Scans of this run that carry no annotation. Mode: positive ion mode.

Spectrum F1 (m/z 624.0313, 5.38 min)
#mass | Int.
331.953 | 3
393.972 | 4
413.975 | 3
415.972 | 3
455.986 | 4
475.994 | 4
477.989 | 6
540.006 | 14
541.007 | 2
558.016 | 5
622.029 | 100
624.038 | 3

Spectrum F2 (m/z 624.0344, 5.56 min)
#mass | Int.
331.953 | 3
393.972 | 5
413.974 | 3
415.972 | 3
455.986 | 3
475.993 | 6
477.989 | 8
540.004 | 16
541.007 | 2
558.018 | 8
622.029 | 100
624.028 | 4

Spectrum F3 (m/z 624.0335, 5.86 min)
#mass | Int.
331.954 | 2
393.970 | 4
413.976 | 3
415.973 | 3
455.984 | 4
475.994 | 4
477.989 | 7
540.005 | 17
558.016 | 8
622.029 | 100
624.032 | 4

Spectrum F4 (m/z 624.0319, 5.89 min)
#mass | Int.
331.954 | 3
351.959 | 2
393.971 | 5
413.978 | 3
415.971 | 3
455.986 | 3
475.992 | 4
477.988 | 6
540.005 | 16
541.007 | 3
558.014 | 6
622.028 | 100
624.032 | 3

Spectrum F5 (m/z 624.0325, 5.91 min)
#mass | Int.
331.954 | 3
393.971 | 4
413.977 | 2
415.974 | 3
455.984 | 3
475.994 | 4
477.989 | 7
540.005 | 18
541.007 | 2
558.016 | 5
622.029 | 100
624.032 | 3

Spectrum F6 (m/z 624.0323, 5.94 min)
#mass | Int.
331.954 | 2
351.961 | 3
393.971 | 5
413.976 | 3
415.974 | 3
455.988 | 4
475.993 | 5
477.990 | 7
540.006 | 17
541.009 | 2
558.017 | 6
622.029 | 100
624.036 | 3

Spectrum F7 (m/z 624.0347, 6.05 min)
#mass | Int.
331.955 | 3
393.971 | 4
413.976 | 3
415.972 | 3
455.986 | 4
475.994 | 4
477.989 | 8
540.006 | 18
541.009 | 2
558.017 | 6
622.029 | 100
624.033 | 3

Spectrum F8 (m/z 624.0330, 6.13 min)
#mass | Int.
289.944 | 2
351.961 | 2
393.970 | 5
413.977 | 3
415.971 | 2
455.987 | 3
475.993 | 4
477.990 | 7
540.006 | 17
541.007 | 3
558.013 | 5
622.030 | 100
624.035 | 3

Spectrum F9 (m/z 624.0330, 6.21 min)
#mass | Int.
331.953 | 3
393.969 | 4
413.977 | 2
415.973 | 3
455.987 | 3
457.987 | 2
475.993 | 4
477.990 | 6
540.006 | 15
541.006 | 2
558.015 | 5
622.029 | 100
624.035 | 3

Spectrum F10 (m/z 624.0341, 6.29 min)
#mass | Int.
331.955 | 3
393.970 | 4
415.973 | 3
455.987 | 4
475.991 | 5
477.989 | 7
540.005 | 16
541.010 | 2
558.016 | 5
622.029 | 100
624.032 | 3

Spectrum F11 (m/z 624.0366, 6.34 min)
#mass | Int.
289.944 | 2
331.955 | 3
393.969 | 5
413.976 | 3
415.971 | 3
455.988 | 4
475.992 | 4
477.989 | 7
540.004 | 17
541.009 | 3
558.016 | 5
622.029 | 100
624.032 | 3

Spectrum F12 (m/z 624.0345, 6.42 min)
#mass | Int.
331.955 | 2
351.959 | 3
393.970 | 5
413.978 | 3
415.971 | 3
455.986 | 4
475.993 | 4
477.989 | 9
540.007 | 18
541.008 | 3
558.018 | 8
622.029 | 100
624.035 | 4

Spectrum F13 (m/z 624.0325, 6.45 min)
#mass | Int.
289.942 | 2
351.960 | 3
393.970 | 6
413.976 | 2
415.971 | 3
455.986 | 4
475.993 | 4
477.990 | 6
540.006 | 17
558.016 | 5
622.029 | 100
624.031 | 4

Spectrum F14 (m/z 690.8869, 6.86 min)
#mass | Int.
110.071 | 100
120.082 | 47
129.102 | 57
132.080 | 26
136.074 | 48
141.101 | 30
213.089 | 26
237.134 | 26
249.117 | 31
355.203 | 25
418.177 | 26
608.305 | 33
622.028 | 28
676.416 | 26

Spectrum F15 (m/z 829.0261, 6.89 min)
#mass | Int.
110.071 | 52
120.079 | 60
129.101 | 100
130.062 | 26
157.096 | 37
159.093 | 29
170.060 | 27
186.089 | 29
215.143 | 31
226.117 | 27
294.171 | 28
314.142 | 30
472.199 | 28
829.033 | 67

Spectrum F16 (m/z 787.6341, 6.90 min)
#mass | Int.
104.054 | 35
120.077 | 60
129.104 | 100
130.106 | 26
136.077 | 40
169.100 | 21
183.113 | 24
185.163 | 22
186.127 | 26
201.126 | 24
207.116 | 27
216.099 | 26
590.278 | 24
621.043 | 23

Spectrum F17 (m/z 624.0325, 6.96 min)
#mass | Int.
289.941 | 2
331.953 | 4
353.955 | 2
393.970 | 4
415.973 | 2
455.987 | 4
475.993 | 5
477.989 | 7
540.005 | 17
541.009 | 3
558.015 | 6
622.029 | 100
624.031 | 3

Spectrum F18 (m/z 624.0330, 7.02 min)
#mass | Int.
331.954 | 3
393.972 | 3
413.978 | 2
415.974 | 3
455.984 | 3
475.994 | 3
477.989 | 6
540.006 | 15
541.008 | 3
558.015 | 5
622.030 | 100
624.032 | 3

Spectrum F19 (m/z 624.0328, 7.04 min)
#mass | Int.
125.990 | 2
331.954 | 3
351.960 | 2
393.971 | 5
413.976 | 3
415.972 | 3
455.985 | 3
475.994 | 5
477.989 | 7
540.005 | 13
541.006 | 3
558.016 | 7
622.029 | 100
624.030 | 3

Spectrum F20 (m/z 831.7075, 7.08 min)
#mass | Int.
110.072 | 24
120.079 | 28
129.101 | 100
136.076 | 53
159.091 | 52
169.131 | 24
173.127 | 26
187.070 | 22
199.101 | 27
201.087 | 23
226.120 | 23
280.166 | 23
307.182 | 26
356.214 | 26

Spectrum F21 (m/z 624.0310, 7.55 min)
#mass | Int.
331.952 | 2
393.968 | 5
413.976 | 3
415.973 | 3
455.985 | 4
475.994 | 4
477.989 | 8
540.007 | 18
558.016 | 5
622.029 | 100
624.032 | 4

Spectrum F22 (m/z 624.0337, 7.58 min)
#mass | Int.
331.955 | 2
393.971 | 6
413.979 | 4
415.974 | 4
455.987 | 4
475.995 | 6
477.989 | 6
478.986 | 2
540.007 | 17
541.010 | 2
558.015 | 6
622.029 | 100
624.031 | 5

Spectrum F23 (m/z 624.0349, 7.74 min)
#mass | Int.
331.953 | 2
393.970 | 3
413.976 | 2
415.971 | 3
455.985 | 3
475.994 | 4
477.990 | 7
540.006 | 13
541.010 | 2
558.019 | 5
622.030 | 100
624.032 | 3

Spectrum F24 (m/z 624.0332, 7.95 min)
#mass | Int.
125.991 | 2
331.953 | 3
393.969 | 5
413.978 | 3
415.972 | 3
455.986 | 4
475.994 | 4
477.990 | 7
540.005 | 17
541.007 | 3
558.016 | 6
622.029 | 100
624.030 | 2

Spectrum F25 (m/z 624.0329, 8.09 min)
#mass | Int.
331.955 | 3
393.969 | 5
413.976 | 3
415.973 | 3
455.989 | 4
475.992 | 5
477.989 | 7
540.006 | 17
541.006 | 3
558.015 | 4
622.029 | 100
624.035 | 4

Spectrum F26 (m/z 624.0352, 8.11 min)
#mass | Int.
289.943 | 2
331.955 | 3
351.956 | 2
393.972 | 4
413.977 | 3
415.975 | 3
455.988 | 5
475.994 | 5
477.991 | 8
540.007 | 15
558.017 | 6
622.030 | 100
624.031 | 3

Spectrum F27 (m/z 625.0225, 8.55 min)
#mass | Int.
289.941 | 4
331.954 | 3
373.968 | 2
393.971 | 6
413.976 | 4
415.970 | 4
455.987 | 3
475.993 | 6
477.990 | 7
540.006 | 16
541.005 | 5
558.014 | 7
622.028 | 100
623.031 | 40

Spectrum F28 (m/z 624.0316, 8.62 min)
#mass | Int.
331.952 | 3
351.961 | 3
393.970 | 4
413.977 | 3
415.970 | 3
455.985 | 5
475.992 | 4
477.989 | 5
540.006 | 17
541.010 | 2
558.018 | 6
622.029 | 100
624.034 | 4

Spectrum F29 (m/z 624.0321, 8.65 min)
#mass | Int.
331.954 | 3
353.956 | 2
393.971 | 5
413.978 | 2
415.972 | 3
455.985 | 3
475.995 | 5
477.988 | 7
540.005 | 14
541.006 | 3
558.013 | 6
622.029 | 100
624.034 | 3

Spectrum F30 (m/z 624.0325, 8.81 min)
#mass | Int.
331.953 | 2
393.971 | 4
413.975 | 3
415.974 | 3
455.988 | 3
475.994 | 4
477.989 | 9
540.004 | 16
541.009 | 3
558.015 | 5
622.029 | 100
624.031 | 3

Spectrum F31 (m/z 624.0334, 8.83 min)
#mass | Int.
331.953 | 2
393.972 | 5
413.977 | 4
415.972 | 3
455.986 | 4
475.991 | 4
477.987 | 7
540.007 | 16
541.006 | 3
558.017 | 6
622.029 | 100

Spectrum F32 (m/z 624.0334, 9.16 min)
#mass | Int.
331.956 | 2
393.971 | 4
413.973 | 3
415.972 | 3
455.989 | 4
475.994 | 6
477.988 | 8
540.006 | 19
541.008 | 3
558.015 | 5
622.030 | 100
624.035 | 3

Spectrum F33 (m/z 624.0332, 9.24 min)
#mass | Int.
331.955 | 3
393.971 | 6
413.977 | 2
415.973 | 2
455.991 | 5
475.993 | 5
477.990 | 7
540.005 | 17
541.008 | 3
558.018 | 8
622.030 | 100
622.122 | 2
624.033 | 3

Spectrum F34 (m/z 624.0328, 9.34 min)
#mass | Int.
331.952 | 3
351.961 | 2
393.971 | 4
413.976 | 3
415.973 | 4
455.986 | 3
475.992 | 6
477.987 | 7
540.005 | 17
541.007 | 2
558.018 | 5
622.029 | 100
624.037 | 3

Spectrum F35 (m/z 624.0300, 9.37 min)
#mass | Int.
331.955 | 2
351.962 | 2
393.970 | 4
413.979 | 4
415.973 | 3
455.986 | 4
475.996 | 5
477.991 | 6
540.006 | 16
541.011 | 2
558.016 | 5
622.030 | 100
624.034 | 3

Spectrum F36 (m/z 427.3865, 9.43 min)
#mass | Int.
115.972 | 10
119.083 | 11
147.049 | 10
182.973 | 10
226.280 | 11
251.107 | 10
265.070 | 11
278.913 | 9
284.136 | 9
314.330 | 10
314.834 | 9
315.865 | 10
324.326 | 100
325.324 | 23

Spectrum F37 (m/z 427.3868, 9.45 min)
#mass | Int.
109.104 | 10
141.959 | 12
166.987 | 11
194.022 | 10
202.032 | 14
212.146 | 10
215.883 | 11
265.834 | 10
311.166 | 10
324.325 | 100
325.335 | 21
356.209 | 10
367.137 | 11
384.979 | 10

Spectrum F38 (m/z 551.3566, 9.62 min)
#mass | Int.
117.986 | 12
184.919 | 12
192.025 | 15
236.035 | 12
277.226 | 12
298.074 | 15
301.129 | 13
331.227 | 12
367.896 | 12
403.009 | 12
429.105 | 12
444.777 | 12
475.971 | 14
551.355 | 100

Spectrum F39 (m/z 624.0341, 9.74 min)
#mass | Int.
331.953 | 3
351.960 | 2
393.969 | 3
413.976 | 4
415.973 | 3
455.988 | 3
475.992 | 4
477.988 | 8
540.007 | 15
558.018 | 7
622.029 | 100
624.031 | 4

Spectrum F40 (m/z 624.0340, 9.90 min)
#mass | Int.
351.958 | 2
393.970 | 5
413.978 | 3
415.974 | 3
455.987 | 3
475.993 | 4
477.990 | 6
540.006 | 20
541.005 | 2
558.017 | 6
622.029 | 100
624.034 | 3

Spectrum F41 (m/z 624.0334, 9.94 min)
#mass | Int.
331.954 | 2
393.969 | 4
413.978 | 3
455.987 | 3
475.993 | 3
477.990 | 8
540.005 | 17
541.007 | 2
558.015 | 5
622.028 | 100
624.034 | 2

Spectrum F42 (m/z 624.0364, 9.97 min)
#mass | Int.
331.955 | 4
351.960 | 2
393.972 | 4
413.977 | 2
415.970 | 4
455.989 | 5
475.992 | 5
477.990 | 9
540.006 | 15
541.008 | 3
558.017 | 5
622.029 | 100
624.033 | 4

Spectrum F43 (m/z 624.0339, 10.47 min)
#mass | Int.
331.953 | 3
393.972 | 4
413.977 | 3
415.974 | 3
455.987 | 3
475.993 | 3
477.991 | 7
540.005 | 15
541.008 | 4
558.017 | 6
622.029 | 100

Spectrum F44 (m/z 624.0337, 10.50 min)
#mass | Int.
393.970 | 4
413.975 | 3
415.970 | 3
475.993 | 4
477.987 | 6
540.005 | 17
558.016 | 4
622.029 | 100
624.034 | 3

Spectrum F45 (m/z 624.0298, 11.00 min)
#mass | Int.
393.970 | 4
413.977 | 3
415.969 | 3
455.983 | 4
475.989 | 4
477.990 | 8
540.005 | 14
541.005 | 2
558.016 | 7
622.030 | 100
624.031 | 3

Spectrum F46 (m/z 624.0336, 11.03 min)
#mass | Int.
290.925 | 2
331.952 | 3
351.958 | 2
393.970 | 4
413.979 | 3
415.972 | 3
455.988 | 4
475.995 | 4
477.990 | 8
540.006 | 17
541.008 | 2
558.017 | 7
622.029 | 100
624.028 | 3

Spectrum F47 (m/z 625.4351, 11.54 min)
#mass | Int.
289.944 | 5
310.160 | 4
393.966 | 5
415.974 | 4
455.990 | 4
456.992 | 2
475.989 | 4
477.990 | 6
540.005 | 16
541.011 | 4
558.012 | 8
559.023 | 5
622.028 | 100
623.031 | 43

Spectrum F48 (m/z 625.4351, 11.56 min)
#mass | Int.
245.930 | 3
289.942 | 3
331.956 | 3
351.956 | 3
393.972 | 5
413.979 | 4
455.985 | 6
475.996 | 4
477.987 | 9
540.008 | 15
541.010 | 5
558.018 | 7
622.029 | 100
623.032 | 36

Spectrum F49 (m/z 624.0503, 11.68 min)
#mass | Int.
331.961 | 5
393.980 | 4
413.984 | 4
415.982 | 3
455.999 | 3
476.008 | 5
478.000 | 7
540.017 | 14
541.022 | 3
558.030 | 5
622.044 | 100
624.047 | 5

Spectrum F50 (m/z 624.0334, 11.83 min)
#mass | Int.
289.941 | 2
393.970 | 5
413.976 | 3
415.972 | 3
455.988 | 4
475.992 | 5
477.990 | 7
540.006 | 15
558.016 | 5
622.029 | 100
624.032 | 4

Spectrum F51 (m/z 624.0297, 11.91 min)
#mass | Int.
331.955 | 4
351.961 | 2
393.967 | 6
413.974 | 3
415.971 | 4
455.984 | 5
475.990 | 4
477.987 | 9
540.003 | 16
541.004 | 3
558.009 | 7
622.025 | 100
624.030 | 3

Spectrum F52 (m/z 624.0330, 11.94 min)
#mass | Int.
331.953 | 2
353.957 | 2
393.969 | 4
413.978 | 3
415.971 | 2
455.984 | 4
475.992 | 4
477.989 | 6
540.002 | 17
541.005 | 2
558.016 | 6
622.028 | 100
624.036 | 3

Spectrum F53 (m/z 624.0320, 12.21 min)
#mass | Int.
289.946 | 2
331.953 | 3
393.968 | 5
413.972 | 2
415.968 | 3
455.987 | 3
475.993 | 4
477.987 | 7
540.005 | 13
541.010 | 2
558.018 | 5
622.029 | 100
624.029 | 3

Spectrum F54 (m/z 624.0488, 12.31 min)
#mass | Int.
331.961 | 2
393.977 | 4
413.986 | 3
415.982 | 3
455.995 | 3
476.004 | 4
478.000 | 6
540.018 | 17
541.019 | 3
558.030 | 6
622.042 | 100
624.047 | 3

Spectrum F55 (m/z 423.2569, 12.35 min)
#mass | Int.
131.003 | 52
158.998 | 50
160.992 | 34
170.997 | 56
173.014 | 100
174.995 | 49
184.988 | 52
185.014 | 65
186.985 | 39
189.010 | 60
191.012 | 34
199.003 | 36
341.202 | 37
359.213 | 39

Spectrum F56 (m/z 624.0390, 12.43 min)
#mass | Int.
331.954 | 3
393.972 | 3
413.980 | 3
415.974 | 2
455.990 | 4
475.996 | 3
477.992 | 6
540.010 | 13
541.009 | 2
558.019 | 6
622.032 | 100
624.040 | 3

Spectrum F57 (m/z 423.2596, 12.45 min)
#mass | Int.
98.962 | 43
158.999 | 95
170.999 | 74
173.014 | 100
174.996 | 95
184.989 | 55
185.014 | 64
187.009 | 51
189.009 | 66
191.006 | 77
199.003 | 77
199.025 | 63
341.204 | 48
359.216 | 64

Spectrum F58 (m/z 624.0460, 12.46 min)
#mass | Int.
331.960 | 2
351.966 | 2
393.978 | 5
413.984 | 3
415.982 | 3
455.994 | 5
476.001 | 5
477.999 | 7
540.016 | 15
541.020 | 3
558.024 | 5
622.040 | 100
624.040 | 3

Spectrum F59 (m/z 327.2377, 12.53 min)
#mass | Int.
115.970 | 10
117.959 | 11
140.986 | 10
161.138 | 9
207.221 | 11
212.879 | 9
215.895 | 11
217.894 | 11
220.871 | 9
233.913 | 14
243.889 | 13
285.294 | 17
325.248 | 11
327.238 | 100

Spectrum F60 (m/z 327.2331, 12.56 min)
#mass | Int.
95.091 | 30
109.108 | 20
130.130 | 17
167.139 | 18
192.872 | 24
210.881 | 25
215.890 | 19
220.873 | 18
233.900 | 20
284.297 | 20
285.278 | 37
320.880 | 17
325.210 | 18
327.233 | 100

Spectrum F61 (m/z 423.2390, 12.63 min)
#mass | Int.
142.996 | 31
153.017 | 30
155.008 | 38
157.014 | 32
158.992 | 37
170.991 | 33
173.005 | 50
174.984 | 100
181.047 | 33
185.006 | 34
189.000 | 77
203.017 | 31
213.035 | 35
359.200 | 43

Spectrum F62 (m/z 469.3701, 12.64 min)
#mass | Int.
124.969 | 17
168.992 | 16
172.111 | 24
183.035 | 15
184.879 | 29
191.002 | 16
241.063 | 16
245.064 | 16
333.182 | 15
397.214 | 15
415.832 | 16
430.198 | 16
430.338 | 17
469.371 | 100

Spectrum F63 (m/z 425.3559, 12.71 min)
#mass | Int.
156.981 | 14
159.000 | 13
159.025 | 11
170.997 | 15
173.007 | 22
174.994 | 18
183.045 | 13
184.989 | 12
199.000 | 17
201.015 | 11
203.016 | 12
342.199 | 12
379.214 | 14
425.356 | 100

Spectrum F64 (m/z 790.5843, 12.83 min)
#mass | Int.
122.109 | 15
165.180 | 16
184.082 | 29
247.252 | 17
339.294 | 14
341.320 | 27
354.309 | 15
391.031 | 14
603.561 | 27
604.558 | 19
604.612 | 14
605.570 | 100
605.684 | 14
606.577 | 49

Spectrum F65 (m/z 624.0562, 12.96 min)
#mass | Int.
331.965 | 3
393.982 | 4
395.978 | 2
413.990 | 3
415.986 | 4
456.002 | 3
476.007 | 5
478.005 | 6
540.022 | 17
558.034 | 7
622.049 | 100
624.058 | 3

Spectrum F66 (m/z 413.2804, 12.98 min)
#mass | Int.
105.072 | 12
109.104 | 11
159.002 | 11
171.014 | 15
189.019 | 15
227.030 | 12
263.151 | 12
301.155 | 17
302.160 | 13
349.341 | 22
367.363 | 11
395.306 | 15
411.479 | 13
413.279 | 100

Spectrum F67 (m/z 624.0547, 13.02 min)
#mass | Int.
331.961 | 2
393.984 | 4
413.992 | 3
415.986 | 2
456.006 | 3
476.014 | 3
478.008 | 6
540.024 | 15
541.030 | 3
558.035 | 5
622.051 | 100
624.055 | 3

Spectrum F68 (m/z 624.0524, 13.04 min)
#mass | Int.
331.966 | 3
393.983 | 4
413.988 | 4
415.987 | 3
456.004 | 4
476.011 | 3
478.007 | 10
540.025 | 15
541.024 | 3
558.034 | 5
622.051 | 100
624.055 | 3

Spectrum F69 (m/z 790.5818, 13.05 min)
#mass | Int.
107.086 | 20
109.109 | 18
149.142 | 13
184.076 | 20
216.066 | 13
265.266 | 18
266.264 | 21
267.282 | 24
354.317 | 17
603.561 | 39
604.557 | 28
605.569 | 100
606.576 | 70
607.572 | 38

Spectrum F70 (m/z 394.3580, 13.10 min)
#mass | Int.
115.969 | 9
131.001 | 6
133.109 | 6
134.101 | 25
149.030 | 16
150.032 | 21
154.999 | 6
195.029 | 6
201.175 | 7
210.108 | 6
322.262 | 16
323.269 | 10
323.327 | 7
394.358 | 100

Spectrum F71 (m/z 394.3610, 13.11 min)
#mass | Int.
108.083 | 6
133.090 | 8
134.099 | 28
149.029 | 20
150.031 | 15
158.982 | 8
159.002 | 9
173.010 | 6
306.161 | 7
322.260 | 10
323.276 | 6
333.844 | 6
379.244 | 8
394.358 | 100

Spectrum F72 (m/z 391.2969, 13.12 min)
#mass | Int.
50.961 | 7
119.083 | 9
121.031 | 18
134.099 | 20
135.085 | 7
149.027 | 100
150.032 | 23
167.039 | 8
193.124 | 7
322.260 | 14
323.269 | 9
347.196 | 7
347.225 | 7
389.264 | 10

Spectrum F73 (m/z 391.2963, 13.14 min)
#mass | Int.
48.973 | 5
111.123 | 5
121.030 | 7
133.106 | 5
149.029 | 100
150.032 | 9
151.090 | 6
155.996 | 6
213.133 | 5
233.102 | 5
269.228 | 6
322.260 | 18
329.273 | 6
389.317 | 5

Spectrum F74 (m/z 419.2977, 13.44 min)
#mass | Int.
116.046 | 9
121.022 | 19
137.128 | 9
146.979 | 12
149.018 | 100
181.157 | 9
185.975 | 10
209.065 | 9
253.078 | 10
284.130 | 9
307.238 | 9
350.220 | 9
373.252 | 10
417.347 | 13

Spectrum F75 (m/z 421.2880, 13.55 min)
#mass | Int.
106.071 | 6
109.099 | 8
133.082 | 8
142.059 | 8
145.012 | 7
149.018 | 14
168.032 | 7
306.235 | 8
309.167 | 13
310.175 | 9
355.113 | 7
365.228 | 38
366.239 | 8
421.290 | 100

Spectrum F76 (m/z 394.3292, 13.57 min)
#mass | Int.
86.896 | 1
106.059 | 2
127.109 | 1
134.091 | 8
135.092 | 1
146.902 | 2
189.091 | 1
198.975 | 1
211.139 | 2
224.030 | 1
233.059 | 1
322.238 | 12
323.242 | 5
394.327 | 100

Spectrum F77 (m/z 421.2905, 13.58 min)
#mass | Int.
148.981 | 11
149.018 | 26
150.023 | 16
170.985 | 11
180.983 | 11
191.017 | 12
221.055 | 12
247.868 | 12
335.684 | 12
365.231 | 27
366.237 | 14
368.260 | 13
419.346 | 11
421.292 | 100

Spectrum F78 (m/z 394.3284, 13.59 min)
#mass | Int.
106.062 | 1
133.083 | 1
134.091 | 22
135.093 | 3
148.106 | 1
250.145 | 1
251.155 | 1
252.163 | 1
282.207 | 1
322.237 | 15
323.241 | 8
324.245 | 2
392.344 | 1
394.328 | 100

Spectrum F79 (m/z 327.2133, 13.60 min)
#mass | Int.
109.105 | 11
116.050 | 9
122.096 | 10
141.045 | 10
149.127 | 17
155.007 | 10
159.049 | 10
215.143 | 9
217.063 | 9
220.860 | 16
229.182 | 9
271.105 | 9
325.192 | 15
327.215 | 100

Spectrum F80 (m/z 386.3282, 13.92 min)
#mass | Int.
93.077 | 9
121.007 | 11
125.086 | 10
135.105 | 9
139.106 | 9
147.116 | 10
153.129 | 11
178.053 | 11
191.022 | 10
202.105 | 9
240.226 | 9
303.289 | 10
313.217 | 10
386.328 | 100

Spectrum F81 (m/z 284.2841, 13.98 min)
#mass | Int.
107.080 | 100
109.118 | 65
115.962 | 99
129.065 | 66
135.043 | 79
145.092 | 84
183.111 | 89
185.122 | 81
201.166 | 72
231.209 | 66
233.886 | 78
238.871 | 95
269.215 | 88
282.144 | 80

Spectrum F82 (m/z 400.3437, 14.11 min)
#mass | Int.
105.082 | 8
123.091 | 7
190.898 | 7
197.179 | 7
202.131 | 7
259.212 | 7
278.185 | 9
285.133 | 6
309.171 | 9
351.819 | 8
384.319 | 11
395.966 | 7
397.359 | 7
400.345 | 100

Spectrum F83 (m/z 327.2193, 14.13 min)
#mass | Int.
97.097 | 11
109.064 | 11
133.105 | 11
184.079 | 11
185.091 | 12
201.882 | 10
207.115 | 12
233.731 | 10
255.173 | 10
256.260 | 11
257.244 | 10
261.892 | 10
325.202 | 35
327.218 | 100

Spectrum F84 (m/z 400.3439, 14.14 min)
#mass | Int.
124.114 | 7
133.098 | 6
172.134 | 9
188.076 | 7
233.120 | 7
265.250 | 6
269.005 | 7
284.248 | 7
310.298 | 7
325.178 | 7
355.935 | 8
357.302 | 6
384.319 | 18
400.347 | 100

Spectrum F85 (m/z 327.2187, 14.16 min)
#mass | Int.
123.115 | 11
124.118 | 12
150.026 | 11
161.124 | 12
169.108 | 11
172.141 | 13
192.860 | 13
205.072 | 12
234.853 | 10
235.887 | 12
267.189 | 12
284.284 | 11
325.198 | 12
327.221 | 100

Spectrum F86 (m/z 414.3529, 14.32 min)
#mass | Int.
116.050 | 11
135.110 | 6
172.103 | 9
183.178 | 5
205.234 | 5
230.140 | 6
238.817 | 5
246.175 | 6
281.222 | 6
349.302 | 6
350.327 | 7
367.332 | 12
399.337 | 5
414.354 | 100

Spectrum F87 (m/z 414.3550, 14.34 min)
#mass | Int.
91.049 | 8
125.102 | 8
183.169 | 8
190.889 | 8
259.090 | 9
277.102 | 11
297.118 | 9
301.135 | 9
306.180 | 9
327.218 | 10
367.339 | 15
368.178 | 9
395.270 | 15
414.355 | 100

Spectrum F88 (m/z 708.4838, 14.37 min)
#mass | Int.
245.062 | 18
377.085 | 11
440.184 | 13
495.244 | 27
496.261 | 20
497.256 | 14
551.307 | 72
552.307 | 28
607.370 | 100
608.374 | 32
609.370 | 14
663.425 | 34
664.432 | 33
665.395 | 13

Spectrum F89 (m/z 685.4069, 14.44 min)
#mass | Int.
181.943 | 10
183.954 | 11
190.895 | 33
291.819 | 11
375.214 | 12
379.140 | 10
381.268 | 11
497.115 | 11
622.129 | 14
645.992 | 11
665.445 | 15
681.586 | 11
683.489 | 12
685.405 | 100

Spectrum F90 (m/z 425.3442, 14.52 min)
#mass | Int.
132.989 | 98
161.093 | 97
179.035 | 92
218.878 | 82
219.128 | 82
246.175 | 97
258.167 | 91
282.115 | 83
303.111 | 98
307.947 | 88
336.214 | 95
356.277 | 83
383.159 | 85
425.350 | 100

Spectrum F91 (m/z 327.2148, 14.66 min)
#mass | Int.
86.090 | 14
97.100 | 12
106.850 | 14
116.966 | 11
156.946 | 15
159.113 | 12
184.204 | 12
201.897 | 12
230.853 | 14
241.158 | 12
243.872 | 12
244.871 | 11
325.200 | 21
327.213 | 100

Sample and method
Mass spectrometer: maXis
Method: aqueous extract, maXis
Run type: blank
Study: Human dataset
